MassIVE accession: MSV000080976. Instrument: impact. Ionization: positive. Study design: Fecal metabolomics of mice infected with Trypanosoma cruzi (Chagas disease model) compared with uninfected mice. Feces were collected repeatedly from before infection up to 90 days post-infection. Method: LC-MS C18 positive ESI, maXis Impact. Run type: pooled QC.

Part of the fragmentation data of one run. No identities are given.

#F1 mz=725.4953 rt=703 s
strong (>30%): 706.485 706.734 706.984 725.496
medium (5-30%): 81.038 87.050 117.095 157.127 175.137 216.927 226.957 233.180 244.165 313.200 389.248 409.275 415.946 417.252 438.293 467.313 467.821 496.334 496.834 505.336 525.358 525.864 554.879 563.366 583.900 679.470 707.228 707.485 721.741

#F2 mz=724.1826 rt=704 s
strong (>30%): 87.050 117.097 158.969 216.927 226.955 233.181 706.483 706.733 706.983 720.992 721.249 721.489 721.741
medium (5-30%): 81.037 175.137 186.127 215.151 371.246 380.249 438.287 447.296 496.333 505.335 583.892 641.417 670.457 679.458 695.230 707.231 709.475 709.993 720.903 722.007

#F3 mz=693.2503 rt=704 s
strong (>30%): 90.984 115.081 117.097 157.107 186.132 216.927 218.923 226.954 389.246 409.270 410.267 435.292 438.294 438.793 439.285 447.303 467.314 467.817 496.336 505.339 518.347 525.355 525.863 547.367 554.373 554.880 555.354 583.396 583.898 584.396 612.416 613.405 641.953 691.462

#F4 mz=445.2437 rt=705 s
strong (>30%): 445.243
medium (5-30%): 158.970 175.037 176.073 341.192 399.241 443.334
weak (<5%): 90.981

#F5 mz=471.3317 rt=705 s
strong (>30%): 471.332
medium (5-30%): 469.312 469.392

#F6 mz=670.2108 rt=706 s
strong (>30%): 226.957 670.211
medium (5-30%): 157.128 158.967 175.138 233.178 380.256 409.776 429.287 438.300 467.310 468.311 496.334 504.322 525.355 525.858 533.342 534.350 540.361 554.378 554.877 576.390 583.410 666.466 666.774 666.957 667.098 667.460 667.784
weak (<5%): 90.982

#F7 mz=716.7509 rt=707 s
strong (>30%): 117.095 438.293 467.312 496.839 525.358 541.346 696.214 696.479 713.483 713.734 713.987 714.246
medium (5-30%): 133.093 157.127 215.149 226.961 247.831 291.223 380.252 387.249 395.257 396.254 416.277 460.301 464.974 467.811 525.864 577.383 606.394 663.445 670.468 679.450 695.975 714.476

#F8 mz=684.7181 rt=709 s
strong (>30%): 684.721
medium (5-30%): 359.227 389.247 438.290 496.333 505.341 525.348 533.354 670.202 670.459 679.470 681.214 681.466 681.722
weak (<5%): 89.068 90.983 158.967 226.954 351.226 371.244 409.773 438.795 446.290 447.291 453.297 467.310 475.789 489.338 504.329 533.850 554.374 554.875 562.875 591.401 612.421 680.971

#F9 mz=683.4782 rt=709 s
strong (>30%): 467.308 554.378 612.418 680.958 681.212 681.461 681.715
medium (5-30%): 108.093 158.970 226.952 380.252 395.253 396.921 409.255 431.279 438.795 487.333 496.332 504.332 525.351 533.348 553.369 554.864 563.384 582.377 583.399 641.437 670.210 670.958 678.460 681.401

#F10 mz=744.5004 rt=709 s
strong (>30%): 744.498
medium (5-30%): 87.050 117.096 203.132 226.953 258.163 728.737 729.000 729.497 731.997 742.513 742.764
weak (<5%): 81.038 175.140 186.127 200.124 261.177 365.220 394.250 399.237 402.267 417.259 475.294 627.422 706.478 706.719 706.992 707.236 707.445 732.250 741.481

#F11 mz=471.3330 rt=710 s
strong (>30%): 471.333
medium (5-30%): 469.312
weak (<5%): 135.009

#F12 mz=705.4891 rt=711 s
strong (>30%): 226.956
medium (5-30%): 87.052 99.086 115.080 158.969 233.179 313.203 362.930 389.257 395.260 409.272 409.777 438.298 461.296 467.315 467.811 490.312 496.831 525.347 548.370 583.388 583.904 612.418 621.413 635.415 679.469 702.993 703.479

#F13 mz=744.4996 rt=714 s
strong (>30%): 744.498
medium (5-30%): 87.049 90.982 99.086 115.081 117.095 133.093 157.123 175.138 200.126 203.131 226.956 233.179 388.246 394.251 417.250 452.291 475.295 479.984 496.339 555.377 706.491 706.733 728.739 729.493 732.262 742.503 742.775

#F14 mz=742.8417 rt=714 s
strong (>30%): 87.050 117.097 175.135 215.150 226.958 233.181 359.203 591.390 706.486 706.735 707.481 724.504 728.493 728.749 739.265 739.481 739.759 740.149
medium (5-30%): 157.122 203.135 475.300 539.365 740.498

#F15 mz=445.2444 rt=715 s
strong (>30%): 445.244
medium (5-30%): 158.969 172.040 175.038 176.070 226.957 341.197 399.241 400.243 443.312 443.334

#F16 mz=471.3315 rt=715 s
strong (>30%): 471.330
weak (<5%): 134.023 135.006 469.324

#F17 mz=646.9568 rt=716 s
strong (>30%): 90.984 158.972 175.037 226.960 389.258 409.273 438.293 447.299 460.298 467.313 489.823 496.336 505.336 525.348 576.385 611.395

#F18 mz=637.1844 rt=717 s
strong (>30%): 158.969 226.955 637.186
medium (5-30%): 87.049 90.984 163.002 362.926 380.253 409.268 447.300 467.312 467.813 496.345 554.380 583.894 633.941 634.172
weak (<5%): 409.766

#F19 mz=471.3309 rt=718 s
strong (>30%): 471.332
medium (5-30%): 135.012 469.311
weak (<5%): 469.393

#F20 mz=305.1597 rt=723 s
strong (>30%): 305.160
medium (5-30%): 91.060 212.241

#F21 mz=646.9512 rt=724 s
strong (>30%): 79.016 90.984 216.925 226.954 409.267 431.277 438.294 467.312 496.330 505.343 525.353 525.856 554.371 583.393 583.896 621.419

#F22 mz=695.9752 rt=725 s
strong (>30%): 695.978
medium (5-30%): 117.098 175.138 226.955 233.180 380.249 381.235 389.255 409.271 438.288 439.284 447.293 467.309 468.303 496.327 496.842 497.328 525.354 525.851 526.343 554.367 555.363 563.377 583.402 583.897 584.391 612.423 612.913 641.439 641.922 642.438 679.459 692.458

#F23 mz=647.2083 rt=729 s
strong (>30%): 158.968 216.928 226.956 438.294 460.303 467.309 467.808 496.333 583.391 612.916

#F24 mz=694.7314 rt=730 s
strong (>30%): 87.050 115.082 175.138 177.127 226.954 313.205 371.244 389.250 409.268 409.773 429.291 438.292 447.303 467.316 496.326 496.839 518.345 525.354 526.851 554.379 554.877 555.371 583.383 583.415 583.898 612.418 621.418 642.425 691.471 691.979 692.461

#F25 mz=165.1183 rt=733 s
strong (>30%): 107.066 124.092
medium (5-30%): 66.042 108.069 123.081 148.091
weak (<5%): 83.066
